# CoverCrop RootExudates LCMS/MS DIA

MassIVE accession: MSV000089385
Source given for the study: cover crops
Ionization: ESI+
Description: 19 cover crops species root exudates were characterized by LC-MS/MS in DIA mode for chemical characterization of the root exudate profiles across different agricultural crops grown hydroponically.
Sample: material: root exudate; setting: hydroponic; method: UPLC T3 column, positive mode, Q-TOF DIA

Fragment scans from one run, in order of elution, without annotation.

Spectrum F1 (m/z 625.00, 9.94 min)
Peak;m/z;Rel. Int. [%]
1;604.410;20
2;603.408;72
3;519.333;23
4;497.317;24
5;475.305;18
6;453.292;17
7;443.297;33
8;431.280;24
9;409.768;21
10;409.266;52
11;399.272;24
12;385.291;23
13;371.276;22
14;328.254;17
15;327.250;100
16;324.325;18
17;319.224;48
18;279.095;24
19;201.047;22
20;175.134;24
21;117.091;26
22;84.960;18

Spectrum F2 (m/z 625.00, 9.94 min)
Peak;m/z;Rel. Int. [%]
1;604.411;26
2;603.407;100
3;563.365;21
4;519.331;25
5;497.318;28
6;475.307;20
7;443.298;74
8;431.280;27
9;429.317;20
10;409.768;29
11;409.266;67
12;385.292;28
13;371.276;37
14;341.266;18
15;327.251;90
16;324.326;23
17;319.224;66
18;279.093;32
19;201.046;28
20;175.133;30
21;117.091;35
22;84.960;21

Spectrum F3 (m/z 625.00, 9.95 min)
Peak;m/z;Rel. Int. [%]
1;604.412;29
2;603.408;100
3;563.363;19
4;519.333;24
5;517.338;20
6;497.317;20
7;444.302;20
8;443.297;96
9;431.279;25
10;429.318;21
11;415.303;22
12;409.767;28
13;409.266;69
14;385.293;26
15;371.276;51
16;327.250;62
17;319.224;62
18;279.093;27
19;201.046;25
20;175.133;28
21;117.091;30
22;84.960;18

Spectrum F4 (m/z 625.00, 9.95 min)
Peak;m/z;Rel. Int. [%]
1;604.410;22
2;603.407;84
3;563.363;15
4;519.332;15
5;497.318;16
6;444.302;20
7;443.297;100
8;431.279;19
9;429.317;19
10;415.303;21
11;409.767;24
12;409.266;56
13;385.292;20
14;371.276;69
15;341.267;14
16;327.251;36
17;319.224;54
18;279.094;24
19;201.047;25
20;175.133;21
21;117.091;26
22;84.960;15

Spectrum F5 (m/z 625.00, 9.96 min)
Peak;m/z;Rel. Int. [%]
1;604.411;20
2;603.407;74
3;517.335;14
4;497.318;13
5;444.302;17
6;443.298;95
7;431.279;15
8;429.318;22
9;415.303;21
10;409.767;23
11;409.266;51
12;385.292;17
13;372.281;16
14;371.277;100
15;341.266;13
16;327.250;26
17;319.224;44
18;279.093;21
19;201.047;19
20;175.133;17
21;117.091;23
22;84.960;14

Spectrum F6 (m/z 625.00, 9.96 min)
Peak;m/z;Rel. Int. [%]
1;604.411;13
2;603.407;51
3;517.338;9
4;487.324;10
5;444.301;14
6;443.298;64
7;431.277;9
8;429.319;16
9;415.303;13
10;409.767;13
11;409.265;34
12;385.293;10
13;372.280;17
14;371.276;100
15;341.267;10
16;327.249;14
17;319.224;28
18;279.093;12
19;201.046;12
20;175.134;12
21;117.091;15
22;84.960;11

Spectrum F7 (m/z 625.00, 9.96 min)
Peak;m/z;Rel. Int. [%]
1;604.411;11
2;603.407;37
3;487.325;12
4;444.302;7
5;443.298;39
6;431.279;7
7;429.319;14
8;415.303;10
9;409.767;10
10;409.266;24
11;385.292;8
12;372.280;19
13;371.277;100
14;371.162;7
15;339.160;6
16;327.251;9
17;319.224;17
18;279.093;12
19;201.047;12
20;175.132;9
21;117.091;9
22;84.960;6

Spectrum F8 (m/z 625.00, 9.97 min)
Peak;m/z;Rel. Int. [%]
1;604.410;7
2;603.408;28
3;487.324;16
4;473.346;5
5;443.298;21
6;429.318;10
7;415.304;8
8;409.767;7
9;409.267;19
10;385.293;6
11;372.280;19
12;371.276;100
13;371.163;7
14;339.158;6
15;327.250;6
16;324.326;5
17;319.224;11
18;279.094;7
19;201.047;6
20;175.133;6
21;117.091;7
22;84.960;5

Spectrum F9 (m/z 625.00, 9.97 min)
Peak;m/z;Rel. Int. [%]
1;604.413;6
2;603.408;22
3;488.329;4
4;487.324;20
5;473.345;4
6;443.298;12
7;429.319;9
8;415.303;7
9;409.768;5
10;409.267;15
11;385.293;6
12;372.280;18
13;371.277;100
14;371.163;7
15;339.158;6
16;327.250;4
17;324.326;9
18;319.224;7
19;279.094;5
20;201.046;6
21;175.133;5
22;117.091;5

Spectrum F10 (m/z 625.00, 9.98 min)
Peak;m/z;Rel. Int. [%]
1;604.412;5
2;603.408;19
3;488.329;5
4;487.324;25
5;473.347;5
6;443.298;5
7;429.318;9
8;415.303;9
9;409.768;5
10;409.266;13
11;385.293;6
12;372.281;19
13;371.277;100
14;371.163;8
15;339.158;8
16;324.327;14
17;319.224;6
18;279.094;6
19;227.201;4
20;201.047;6
21;175.133;5
22;117.091;5

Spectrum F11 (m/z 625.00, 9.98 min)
Peak;m/z;Rel. Int. [%]
1;604.412;5
2;603.408;18
3;531.352;8
4;529.364;5
5;488.328;6
6;487.324;30
7;473.345;6
8;429.319;10
9;415.303;13
10;409.768;5
11;409.266;13
12;385.293;8
13;372.281;19
14;371.277;100
15;371.163;12
16;339.159;9
17;324.326;22
18;319.224;5
19;279.094;6
20;227.201;5
21;201.047;6
22;117.091;5

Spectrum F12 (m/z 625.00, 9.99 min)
Peak;m/z;Rel. Int. [%]
1;604.411;6
2;603.407;20
3;531.350;15
4;529.365;6
5;488.327;8
6;487.324;37
7;473.343;8
8;429.318;11
9;415.303;25
10;409.768;7
11;409.265;15
12;385.292;11
13;372.281;19
14;371.276;100
15;371.162;17
16;339.158;12
17;325.329;6
18;324.326;29
19;319.223;6
20;279.093;7
21;227.201;7
22;201.046;6

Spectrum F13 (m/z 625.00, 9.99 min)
Peak;m/z;Rel. Int. [%]
1;603.408;23
2;532.355;7
3;531.350;31
4;529.365;8
5;488.328;8
6;487.324;43
7;473.344;12
8;429.319;13
9;416.307;10
10;415.303;50
11;409.767;7
12;409.267;20
13;385.292;16
14;372.281;19
15;371.277;100
16;371.163;26
17;339.158;17
18;324.326;37
19;279.095;10
20;227.201;11
21;201.047;10
22;117.092;7

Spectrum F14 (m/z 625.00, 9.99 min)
Peak;m/z;Rel. Int. [%]
1;603.408;25
2;575.376;9
3;532.354;13
4;531.351;56
5;529.364;9
6;487.324;41
7;473.344;16
8;459.330;10
9;429.318;16
10;416.306;21
11;415.303;100
12;409.769;10
13;409.265;21
14;385.293;22
15;372.281;15
16;371.276;87
17;371.163;39
18;339.158;22
19;324.326;39
20;279.093;13
21;227.201;15
22;201.047;14

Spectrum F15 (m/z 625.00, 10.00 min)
Peak;m/z;Rel. Int. [%]
1;603.408;15
2;575.376;12
3;532.353;11
4;531.351;45
5;487.324;19
6;473.345;12
7;459.330;7
8;429.318;11
9;416.307;21
10;415.303;100
11;409.767;5
12;409.266;14
13;385.292;16
14;372.280;6
15;371.277;38
16;371.163;30
17;365.146;7
18;339.158;15
19;324.326;20
20;279.093;8
21;227.201;13
22;201.047;8

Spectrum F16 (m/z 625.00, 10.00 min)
Peak;m/z;Rel. Int. [%]
1;603.409;9
2;575.376;16
3;532.355;9
4;531.350;35
5;517.371;4
6;487.325;8
7;473.346;9
8;459.329;6
9;429.318;9
10;416.306;21
11;415.303;100
12;409.266;8
13;385.293;12
14;372.168;4
15;371.276;18
16;371.163;26
17;365.146;5
18;339.159;11
19;324.327;9
20;279.095;6
21;227.201;11
22;201.047;5

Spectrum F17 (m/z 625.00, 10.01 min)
Peak;m/z;Rel. Int. [%]
1;603.409;7
2;576.380;6
3;575.377;21
4;532.354;7
5;531.351;30
6;517.371;5
7;487.325;4
8;473.345;8
9;459.329;7
10;429.319;8
11;416.306;21
12;415.303;100
13;409.266;7
14;385.292;9
15;371.276;10
16;371.163;24
17;365.146;6
18;339.158;8
19;324.327;4
20;279.094;5
21;227.201;11
22;201.047;5

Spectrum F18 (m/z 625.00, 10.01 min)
Peak;m/z;Rel. Int. [%]
1;619.403;7
2;603.408;5
3;576.380;7
4;575.377;26
5;532.353;5
6;531.351;23
7;517.372;5
8;473.345;7
9;459.329;10
10;429.319;9
11;416.307;21
12;415.303;100
13;409.267;6
14;385.292;8
15;372.166;4
16;371.275;6
17;371.163;23
18;365.146;6
19;339.158;7
20;279.094;4
21;227.201;11
22;201.046;4

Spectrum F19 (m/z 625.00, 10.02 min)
Peak;m/z;Rel. Int. [%]
1;619.403;12
2;603.409;4
3;576.380;9
4;575.377;31
5;531.351;16
6;517.371;6
7;473.345;6
8;459.329;16
9;429.319;10
10;416.306;21
11;415.303;100
12;409.267;5
13;385.293;8
14;372.168;4
15;371.276;5
16;371.163;25
17;365.147;6
18;339.158;6
19;279.094;5
20;227.201;13
21;201.047;4
22;133.086;3

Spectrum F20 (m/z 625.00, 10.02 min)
Peak;m/z;Rel. Int. [%]
1;620.406;6
2;619.403;21
3;576.381;10
4;575.376;37
5;561.396;4
6;531.351;13
7;517.370;6
8;473.345;8
9;460.333;7
10;459.329;31
11;429.319;14
12;416.307;21
13;415.303;100
14;409.267;6
15;385.293;8
16;372.167;5
17;371.163;30
18;365.145;7
19;339.159;6
20;279.093;6
21;227.201;17
22;201.047;6

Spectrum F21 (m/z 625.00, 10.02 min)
Peak;m/z;Rel. Int. [%]
1;620.406;11
2;619.403;39
3;576.379;13
4;575.377;45
5;561.398;7
6;531.352;9
7;517.371;10
8;473.345;10
9;460.333;14
10;459.329;61
11;429.318;21
12;416.306;20
13;415.303;100
14;409.267;6
15;385.293;10
16;372.166;6
17;371.163;42
18;365.146;10
19;339.158;6
20;279.093;6
21;227.201;23
22;201.047;6

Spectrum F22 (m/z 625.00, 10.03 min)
Peak;m/z;Rel. Int. [%]
1;620.407;16
2;619.403;55
3;576.380;10
4;575.377;42
5;561.397;8
6;517.370;10
7;503.354;7
8;473.346;13
9;460.332;22
10;459.329;100
11;429.318;25
12;416.306;17
13;415.303;79
14;385.293;11
15;372.167;7
16;371.163;47
17;365.146;10
18;339.159;6
19;279.094;8
20;227.201;27
21;201.047;7
22;133.088;6

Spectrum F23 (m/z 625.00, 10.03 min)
Peak;m/z;Rel. Int. [%]
1;620.406;13
2;619.403;46
3;576.380;6
4;575.376;23
5;561.397;7
6;517.371;8
7;503.356;8
8;473.345;10
9;460.333;23
10;459.330;100
11;429.319;21
12;416.306;8
13;415.303;39
14;409.267;4
15;385.293;9
16;372.166;6
17;371.163;37
18;365.146;8
19;279.094;6
20;227.201;23
21;201.047;7
22;133.086;5

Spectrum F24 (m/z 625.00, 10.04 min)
Peak;m/z;Rel. Int. [%]
1;620.408;12
2;619.403;39
3;605.424;4
4;575.377;12
5;561.396;6
6;517.372;7
7;503.356;13
8;473.345;11
9;460.333;23
10;459.329;100
11;430.323;4
12;429.319;19
13;416.307;4
14;415.303;24
15;385.294;8
16;372.167;6
17;371.163;33
18;365.146;7
19;279.094;5
20;227.201;19
21;201.047;5
22;133.087;4

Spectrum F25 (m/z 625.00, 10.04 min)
Peak;m/z;Rel. Int. [%]
1;620.407;9
2;619.403;31
3;605.423;4
4;575.377;6
5;561.397;6
6;517.372;7
7;504.358;5
8;503.355;20
9;473.345;12
10;460.333;25
11;459.329;100
12;430.323;3
13;429.318;17
14;415.303;16
15;385.293;9
16;372.166;5
17;371.163;30
18;365.146;7
19;279.094;5
20;227.201;19
21;201.047;6
22;133.086;5

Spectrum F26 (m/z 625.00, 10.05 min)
Peak;m/z;Rel. Int. [%]
1;620.406;7
2;619.402;26
3;605.424;6
4;561.397;8
5;547.381;4
6;517.370;8
7;504.359;8
8;503.355;35
9;473.344;15
10;460.333;24
11;459.329;100
12;430.322;4
13;429.319;19
14;415.303;14
15;385.293;10
16;372.167;6
17;371.163;32
18;365.146;7
19;279.094;5
20;227.201;20
21;201.047;5
22;133.087;6

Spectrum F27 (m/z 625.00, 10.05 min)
Peak;m/z;Rel. Int. [%]
1;620.409;5
2;619.403;19
3;605.424;7
4;561.397;10
5;547.381;7
6;517.371;10
7;504.360;15
8;503.356;62
9;473.345;21
10;460.333;22
11;459.330;100
12;443.206;5
13;429.319;20
14;415.303;13
15;385.293;13
16;372.166;6
17;371.163;39
18;365.147;9
19;279.094;7
20;227.201;21
21;201.047;6
22;133.086;7

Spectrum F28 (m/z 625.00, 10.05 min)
Peak;m/z;Rel. Int. [%]
1;619.402;13
2;605.422;11
3;561.397;12
4;547.381;15
5;517.371;13
6;504.359;24
7;503.355;100
8;473.344;29
9;460.332;21
10;459.329;92
11;443.207;11
12;429.318;24
13;415.303;12
14;385.292;16
15;371.163;47
16;365.145;10
17;341.267;7
18;279.094;9
19;227.201;25
20;201.047;7
21;133.087;10
22;131.086;7

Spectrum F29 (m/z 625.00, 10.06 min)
Peak;m/z;Rel. Int. [%]
1;619.403;6
2;605.423;9
3;561.396;9
4;547.381;20
5;517.371;14
6;504.358;26
7;503.355;100
8;473.345;26
9;460.332;12
10;459.329;52
11;443.206;13
12;429.318;20
13;415.303;6
14;385.293;14
15;371.162;37
16;365.146;7
17;341.266;7
18;279.095;7
19;227.201;19
20;201.046;7
21;133.087;9
22;131.085;7

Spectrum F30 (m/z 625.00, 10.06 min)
Peak;m/z;Rel. Int. [%]
1;605.423;8
2;591.410;5
3;561.397;9
4;548.385;8
5;547.382;32
6;517.370;14
7;504.358;25
8;503.355;100
9;473.345;25
10;460.333;6
11;459.329;31
12;443.206;16
13;429.319;18
14;385.292;12
15;371.162;33
16;365.146;7
17;341.266;7
18;279.094;6
19;227.201;14
20;201.047;6
21;133.087;9
22;131.085;7

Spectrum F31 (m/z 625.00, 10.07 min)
Peak;m/z;Rel. Int. [%]
1;605.423;9
2;591.409;8
3;561.397;10
4;548.384;13
5;547.381;50
6;527.262;5
7;517.370;17
8;504.359;25
9;503.355;100
10;473.345;26
11;459.329;23
12;443.207;21
13;429.319;20
14;385.293;13
15;371.163;33
16;365.146;8
17;341.266;9
18;279.094;8
19;227.200;12
20;201.046;7
21;133.087;10
22;131.085;7

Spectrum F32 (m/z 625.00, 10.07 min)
Peak;m/z;Rel. Int. [%]
1;605.422;10
2;591.408;15
3;561.397;13
4;548.385;21
5;547.381;80
6;527.262;8
7;517.371;25
8;504.358;25
9;503.355;100
10;473.345;28
11;459.329;20
12;443.206;28
13;429.318;25
14;385.293;15
15;371.163;37
16;365.145;8
17;341.266;12
18;279.094;9
19;227.201;11
20;201.047;8
21;133.086;12
22;131.086;8

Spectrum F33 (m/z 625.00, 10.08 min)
Peak;m/z;Rel. Int. [%]
1;605.424;10
2;592.411;7
3;591.407;23
4;561.398;15
5;548.385;27
6;547.382;100
7;527.262;8
8;517.371;26
9;504.358;18
10;503.356;74
11;473.344;28
12;459.329;15
13;443.206;29
14;429.319;27
15;385.292;12
16;371.163;37
17;365.145;7
18;341.266;12
19;279.094;8
20;227.200;10
21;201.047;8
22;133.087;12

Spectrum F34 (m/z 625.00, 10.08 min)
Peak;m/z;Rel. Int. [%]
1;605.423;10
2;592.411;10
3;591.408;35
4;561.397;17
5;548.385;26
6;547.382;100
7;527.261;8
8;517.371;26
9;504.358;11
10;503.355;47
11;473.345;23
12;459.330;10
13;443.206;28
14;429.319;27
15;385.292;11
16;371.163;30
17;365.146;7
18;341.266;12
19;279.093;8
20;227.201;6
21;201.047;8
22;133.087;10

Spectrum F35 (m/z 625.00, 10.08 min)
Peak;m/z;Rel. Int. [%]
1;605.423;11
2;592.411;15
3;591.408;56
4;561.398;20
5;548.385;26
6;547.382;100
7;527.262;12
8;517.371;27
9;504.359;7
10;503.356;31
11;473.345;24
12;459.329;7
13;443.207;30
14;429.319;30
15;385.292;11
16;371.163;31
17;365.147;8
18;341.267;14
19;279.094;8
20;201.048;9
21;133.087;12
22;89.060;6

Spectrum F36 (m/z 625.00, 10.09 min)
Peak;m/z;Rel. Int. [%]
1;605.423;15
2;592.411;24
3;591.408;82
4;561.397;25
5;548.385;26
6;547.382;100
7;527.262;14
8;518.375;6
9;517.371;30
10;503.355;23
11;473.345;27
12;443.206;36
13;429.318;33
14;385.292;13
15;371.163;37
16;365.146;9
17;341.266;16
18;279.095;9
19;201.047;8
20;177.113;6
21;133.086;14
22;89.060;8

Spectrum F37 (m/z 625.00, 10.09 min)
Peak;m/z;Rel. Int. [%]
1;605.424;19
2;592.412;28
3;591.408;100
4;562.402;7
5;561.398;31
6;548.385;22
7;547.382;83
8;527.262;17
9;518.375;7
10;517.371;31
11;503.357;18
12;473.345;32
13;443.206;40
14;430.323;7
15;429.319;36
16;385.293;13
17;371.164;40
18;365.147;9
19;341.266;18
20;279.095;10
21;201.047;10
22;133.086;13

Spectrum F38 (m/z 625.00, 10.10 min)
Peak;m/z;Rel. Int. [%]
1;605.424;20
2;592.411;29
3;591.407;100
4;562.402;8
5;561.396;31
6;548.385;13
7;547.382;56
8;527.262;19
9;517.371;29
10;503.355;14
11;474.349;7
12;473.344;32
13;443.206;40
14;429.318;32
15;385.292;13
16;371.163;36
17;365.145;8
18;341.266;16
19;279.094;10
20;201.047;7
21;133.086;13
22;89.060;7

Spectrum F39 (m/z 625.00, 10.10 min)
Peak;m/z;Rel. Int. [%]
1;605.423;25
2;592.411;30
3;591.407;100
4;562.400;8
5;561.397;35
6;548.384;8
7;547.381;38
8;527.261;23
9;517.371;29
10;503.356;11
11;474.348;7
12;473.344;36
13;443.206;43
14;429.318;31
15;385.292;15
16;371.163;40
17;365.146;10
18;341.266;18
19;279.095;10
20;201.046;10
21;133.086;15
22;89.060;7

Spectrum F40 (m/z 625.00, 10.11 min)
Peak;m/z;Rel. Int. [%]
1;606.427;9
2;605.423;35
3;592.411;28
4;591.408;100
5;561.397;41
6;547.382;29
7;527.262;29
8;517.372;34
9;503.356;9
10;474.348;9
11;473.345;46
12;443.206;49
13;429.318;40
14;385.293;18
15;371.163;48
16;365.146;12
17;341.266;19
18;279.094;13
19;201.047;12
20;133.086;18
21;98.962;9
22;89.060;10

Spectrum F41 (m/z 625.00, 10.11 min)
Peak;m/z;Rel. Int. [%]
1;606.430;14
2;605.423;52
3;592.411;28
4;591.408;100
5;562.401;12
6;561.397;54
7;547.382;27
8;527.261;41
9;518.376;12
10;517.371;47
11;474.349;15
12;473.345;66
13;443.206;62
14;429.318;53
15;385.293;23
16;371.163;67
17;365.145;15
18;341.266;25
19;279.094;18
20;201.047;16
21;133.086;24
22;89.060;12

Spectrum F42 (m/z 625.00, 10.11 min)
Peak;m/z;Rel. Int. [%]
1;606.427;22
2;605.425;78
3;592.411;24
4;591.408;97
5;562.401;17
6;561.398;74
7;547.382;31
8;527.261;58
9;518.375;16
10;517.371;72
11;474.350;21
12;473.345;100
13;443.207;82
14;429.319;80
15;385.293;29
16;371.163;95
17;365.146;23
18;341.266;36
19;279.095;26
20;201.046;26
21;133.086;35
22;98.961;17

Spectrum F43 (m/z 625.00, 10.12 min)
Peak;m/z;Rel. Int. [%]
1;606.426;20
2;605.424;80
3;592.414;17
4;591.408;58
5;561.397;69
6;547.381;22
7;527.262;51
8;518.374;18
9;517.371;80
10;474.349;19
11;473.345;100
12;443.206;68
13;429.319;68
14;385.292;24
15;375.251;17
16;371.163;97
17;365.146;23
18;341.265;32
19;279.094;23
20;201.047;22
21;133.086;29
22;98.962;18

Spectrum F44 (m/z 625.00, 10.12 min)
Peak;m/z;Rel. Int. [%]
1;606.427;21
2;605.423;78
3;591.408;41
4;562.401;17
5;561.397;69
6;547.382;16
7;527.262;50
8;518.376;21
9;517.371;83
10;474.350;19
11;473.345;93
12;443.206;56
13;429.318;79
14;419.278;18
15;385.292;23
16;375.250;21
17;371.162;100
18;365.146;25
19;341.266;30
20;279.095;29
21;201.047;23
22;133.087;33

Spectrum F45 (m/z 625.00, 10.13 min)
Peak;m/z;Rel. Int. [%]
1;606.429;20
2;605.424;72
3;591.408;28
4;561.397;70
5;527.262;47
6;518.375;20
7;517.370;89
8;474.349;20
9;473.344;89
10;443.206;38
11;429.318;71
12;419.277;20
13;385.292;20
14;375.251;30
15;372.167;15
16;371.163;100
17;365.147;24
18;341.267;25
19;279.094;22
20;201.046;25
21;133.087;30
22;98.962;15

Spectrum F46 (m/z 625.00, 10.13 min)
Peak;m/z;Rel. Int. [%]
1;606.429;17
2;605.424;66
3;591.408;22
4;562.403;20
5;561.397;72
6;527.261;39
7;518.374;19
8;517.371;90
9;474.349;17
10;473.344;85
11;443.206;29
12;429.318;69
13;419.278;21
14;375.251;40
15;372.167;16
16;371.163;100
17;365.146;24
18;341.266;21
19;279.094;24
20;201.047;23
21;133.087;29
22;98.962;17

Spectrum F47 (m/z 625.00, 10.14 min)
Peak;m/z;Rel. Int. [%]
1;606.427;16
2;605.423;65
3;562.401;19
4;561.397;76
5;527.262;36
6;518.374;20
7;517.371;88
8;474.349;17
9;473.345;78
10;443.205;18
11;429.318;61
12;419.277;23
13;385.293;15
14;375.250;41
15;372.168;17
16;371.163;100
17;365.145;24
18;341.267;18
19;279.095;23
20;201.047;22
21;133.087;25
22;98.962;15

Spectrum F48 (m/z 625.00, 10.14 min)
Peak;m/z;Rel. Int. [%]
1;606.427;15
2;605.423;62
3;562.401;18
4;561.397;75
5;527.261;36
6;518.376;18
7;517.371;79
8;474.349;14
9;473.344;77
10;463.303;15
11;443.206;12
12;429.319;57
13;419.276;23
14;375.250;45
15;372.167;14
16;371.163;100
17;365.146;23
18;341.266;15
19;279.094;25
20;201.046;22
21;133.087;25
22;98.962;16

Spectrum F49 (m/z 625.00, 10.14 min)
Peak;m/z;Rel. Int. [%]
1;606.427;16
2;605.423;65
3;562.401;19
4;561.397;85
5;527.261;32
6;518.374;16
7;517.371;80
8;474.349;14
9;473.345;73
10;463.302;16
11;429.319;53
12;419.277;24
13;375.250;51
14;372.166;14
15;371.163;100
16;365.146;23
17;341.267;14
18;279.094;22
19;201.047;18
20;133.087;24
21;98.962;17
22;84.960;13

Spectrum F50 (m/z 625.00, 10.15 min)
Peak;m/z;Rel. Int. [%]
1;606.427;18
2;605.423;77
3;562.401;23
4;561.396;90
5;527.262;34
6;518.374;18
7;517.371;80
8;474.347;14
9;473.344;76
10;463.303;21
11;429.318;47
12;419.277;26
13;375.250;58
14;372.167;16
15;371.162;100
16;365.146;24
17;341.266;15
18;279.094;27
19;242.248;16
20;201.047;25
21;133.087;24
22;98.961;19

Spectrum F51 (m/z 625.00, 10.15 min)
Peak;m/z;Rel. Int. [%]
1;606.425;21
2;605.423;79
3;562.400;20
4;561.397;86
5;527.262;33
6;518.376;17
7;517.371;78
8;474.349;15
9;473.344;78
10;463.303;24
11;429.318;38
12;419.277;29
13;375.250;59
14;372.166;15
15;371.163;100
16;365.146;22
17;279.095;25
18;242.248;24
19;201.047;23
20;133.086;21
21;98.961;17
22;84.960;15

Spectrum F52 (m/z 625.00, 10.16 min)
Peak;m/z;Rel. Int. [%]
1;615.315;14
2;606.428;26
3;605.423;91
4;562.400;21
5;561.397;90
6;527.261;34
7;518.375;18
8;517.371;82
9;474.347;14
10;473.345;82
11;463.304;29
12;429.319;35
13;419.276;43
14;375.250;70
15;371.163;100
16;365.146;23
17;279.094;25
18;242.248;32
19;201.047;25
20;133.086;20
21;98.961;19
22;84.960;15

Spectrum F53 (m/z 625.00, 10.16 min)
Peak;m/z;Rel. Int. [%]
1;615.316;17
2;606.427;28
3;605.424;100
4;562.400;26
5;561.397;95
6;527.261;32
7;518.376;20
8;517.371;89
9;507.330;20
10;473.345;85
11;463.303;34
12;429.318;31
13;419.277;61
14;375.251;70
15;371.162;99
16;365.146;20
17;341.267;17
18;279.093;29
19;242.248;32
20;201.047;26
21;133.086;24
22;98.962;24

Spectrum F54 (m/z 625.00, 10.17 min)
Peak;m/z;Rel. Int. [%]
1;615.314;20
2;606.428;26
3;605.424;100
4;562.401;20
5;561.397;88
6;527.263;27
7;518.376;20
8;517.372;82
9;507.329;24
10;473.344;68
11;463.303;33
12;429.319;24
13;419.277;80
14;385.293;17
15;375.251;64
16;371.164;94
17;365.147;18
18;279.094;27
19;242.248;27
20;201.047;27
21;133.086;22
22;98.962;21

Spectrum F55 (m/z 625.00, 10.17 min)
Peak;m/z;Rel. Int. [%]
1;615.315;22
2;606.427;25
3;605.423;94
4;562.400;21
5;561.397;88
6;527.262;22
7;518.375;17
8;517.370;78
9;507.329;24
10;473.344;58
11;463.303;35
12;429.320;24
13;420.280;20
14;419.277;100
15;385.293;20
16;375.251;60
17;371.163;81
18;279.094;29
19;242.248;22
20;201.046;26
21;133.086;21
22;98.962;22

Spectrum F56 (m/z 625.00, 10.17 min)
Peak;m/z;Rel. Int. [%]
1;615.313;23
2;606.427;21
3;605.423;72
4;562.400;17
5;561.397;68
6;527.262;19
7;518.374;15
8;517.372;68
9;507.330;26
10;473.345;44
11;463.303;30
12;429.319;18
13;420.281;23
14;419.277;100
15;385.292;14
16;375.251;39
17;371.163;58
18;279.095;24
19;201.047;21
20;133.086;15
21;98.961;18
22;84.960;13

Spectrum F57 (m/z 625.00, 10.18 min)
Peak;m/z;Rel. Int. [%]
1;615.314;22
2;606.427;15
3;605.424;60
4;562.402;14
5;561.397;59
6;527.262;16
7;518.374;12
8;517.371;51
9;507.330;22
10;473.344;28
11;467.205;16
12;463.302;25
13;429.319;14
14;420.282;21
15;419.277;100
16;385.292;12
17;375.251;28
18;371.163;42
19;279.094;19
20;201.047;19
21;133.087;16
22;98.961;16

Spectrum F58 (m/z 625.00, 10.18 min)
Peak;m/z;Rel. Int. [%]
1;615.313;22
2;606.428;14
3;605.423;55
4;562.401;14
5;561.397;54
6;551.355;12
7;527.262;18
8;517.371;45
9;507.330;23
10;473.345;22
11;467.205;20
12;463.302;27
13;429.319;14
14;420.280;22
15;419.277;100
16;375.251;20
17;371.163;33
18;279.094;19
19;201.047;17
20;133.087;14
21;98.962;14
22;84.960;12

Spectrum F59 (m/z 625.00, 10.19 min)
Peak;m/z;Rel. Int. [%]
1;615.314;18
2;606.428;13
3;605.422;44
4;562.402;13
5;561.396;46
6;551.356;12
7;527.261;22
8;517.371;36
9;507.328;22
10;473.344;17
11;467.205;27
12;463.303;29
13;429.319;13
14;420.280;20
15;419.277;100
16;385.293;11
17;371.163;24
18;279.093;19
19;201.046;16
20;133.086;12
21;98.962;14
22;84.960;11

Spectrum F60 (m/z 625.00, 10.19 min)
Peak;m/z;Rel. Int. [%]
1;615.314;20
2;609.268;10
3;606.426;11
4;605.422;45
5;562.401;10
6;561.397;46
7;551.356;13
8;527.261;22
9;517.370;29
10;507.329;23
11;473.344;13
12;467.205;39
13;463.302;37
14;429.318;14
15;420.281;22
16;419.276;100
17;385.293;10
18;371.164;19
19;279.094;17
20;201.048;15
21;133.086;12
22;98.962;13
